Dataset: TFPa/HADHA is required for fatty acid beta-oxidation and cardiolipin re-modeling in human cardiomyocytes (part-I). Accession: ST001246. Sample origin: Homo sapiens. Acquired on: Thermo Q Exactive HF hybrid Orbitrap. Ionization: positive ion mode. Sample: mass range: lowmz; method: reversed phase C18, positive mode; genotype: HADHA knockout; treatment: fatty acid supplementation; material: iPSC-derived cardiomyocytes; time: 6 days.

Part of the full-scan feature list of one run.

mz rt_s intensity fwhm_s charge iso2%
211.1935 264 2.3e5 7 - -
970.4927 264 1.9e5 2 - -
883.5303 264 8.4e5 4 1 -
164.1362 264 4.0e5 75 - -
905.5125 264 3.2e5 3 1 -
601.5188 264 1.2e6 4 1 10
279.1451 264 1.8e5 13 - -
878.5752 265 1.3e6 4 1 19
367.2672 265 5.6e5 24 1 -
861.5486 265 4.9e5 3 1 19
810.5277 265 4.2e5 6 1 -
414.2694 265 3.5e5 12 - -
198.1766 265 3.2e5 16 - -
712.4914 265 2.3e5 2 1 -
435.3216 265 2.2e5 8 1 -
478.3889 265 1.2e6 23 1 -
856.5847 265 7.3e5 3 1 16
760.5128 265 6.1e5 4 1 -
692.5221 265 4.8e5 4 1 -
139.1230 265 3.5e5 74 - -
531.4076 265 1.9e5 3 - -
381.2828 266 3.3e5 23 - -
366.2637 267 2.4e6 23 - -
436.3418 267 1.7e6 22 1 -
413.2660 267 1.2e6 12 - -
741.5524 267 9.3e5 3 1 -
352.2481 267 5.0e5 23 - -
481.4727 267 3.9e5 3 1 -
228.1048 267 3.8e5 75 - -
338.2326 267 3.1e5 22 - -
836.4937 267 3.0e5 5 - -
702.5680 267 2.7e5 3 - -
836.5425 267 2.5e5 3 1 -
317.1148 267 2.9e5 13 - -
189.1348 267 2.8e5 6 - -
664.5275 268 1.2e6 4 1 14
815.5441 268 2.0e5 2 2 -
860.4938 268 3.4e5 3 1 55
195.1348 268 3.4e5 3 - -
214.1052 268 3.4e5 10 - -
170.0963 268 2.4e5 24 - -
184.0733 268 2.1e5 5 - -
195.1404 268 2.1e5 3 - -
195.3857 268 1.8e5 3 - -
804.0438 268 1.8e5 3 - -
778.5356 269 2.4e6 7 1 -
201.6385 269 3.5e5 4 - -
201.6445 269 2.3e5 3 - -
790.5342 269 2.3e5 3 2 -
844.5234 269 1.8e5 3 - -
214.1014 269 7.6e5 6 - -
886.5088 269 2.5e5 4 1 -
900.6016 269 2.0e5 3 - -
746.5121 269 1.8e5 2 - -
189.1402 269 1.8e5 6 - -
738.5073 269 7.5e5 4 1 15
132.1382 269 5.3e5 75 - -
786.5296 269 4.1e5 9 1 43
764.5445 269 3.5e5 4 - -
816.5751 269 3.4e5 4 1 -
747.5159 269 2.6e5 4 - -
279.1409 270 1.9e5 3 - -
771.5147 271 6.3e5 3 1 -
842.5899 271 3.1e5 3 1 -
575.5034 271 3.0e5 4 1 -
793.4957 271 2.6e5 2 - -
769.4977 271 1.8e5 3 - -
832.5853 271 1.3e6 4 1 -
313.2735 271 1.0e6 3 1 -
766.5598 271 6.7e5 3 1 -
1046.6596 271 5.7e5 3 1 19
749.5326 271 5.6e5 4 1 -
1024.6769 271 2.9e5 3 1 -
130.1641 271 1.8e5 7 - -
125.1073 272 3.0e5 19 - -
225.2092 272 2.2e5 13 - -
385.3464 272 2.6e5 3 - -
190.0498 272 1.8e5 3 - -
214.1017 272 7.5e5 4 - -
130.1613 272 2.9e5 10 - -
158.0963 272 2.0e5 4 - -
862.5093 273 4.8e5 3 1 35
214.1086 273 2.1e5 8 - -
627.5349 273 7.3e5 4 1 -
850.2515 273 6.4e5 3 1 80
1181.7510 273 5.1e5 3 1 23
805.0519 273 4.3e5 2 1 -
909.5472 273 3.6e5 3 1 -
887.5647 273 3.1e5 3 1 -
826.6060 273 2.8e5 3 1 -
573.5355 273 2.4e5 5 - -
690.5433 273 2.3e5 4 - -
794.0627 273 1.9e5 2 - -
469.3651 273 1.8e5 3 - -
768.5535 274 1.6e6 3 1 13
195.6387 274 9.7e5 4 - -
718.5377 274 7.3e5 5 1 -
195.6445 274 6.2e5 3 2 -
195.8894 274 4.7e5 3 - -
905.5933 274 3.9e5 4 1 -
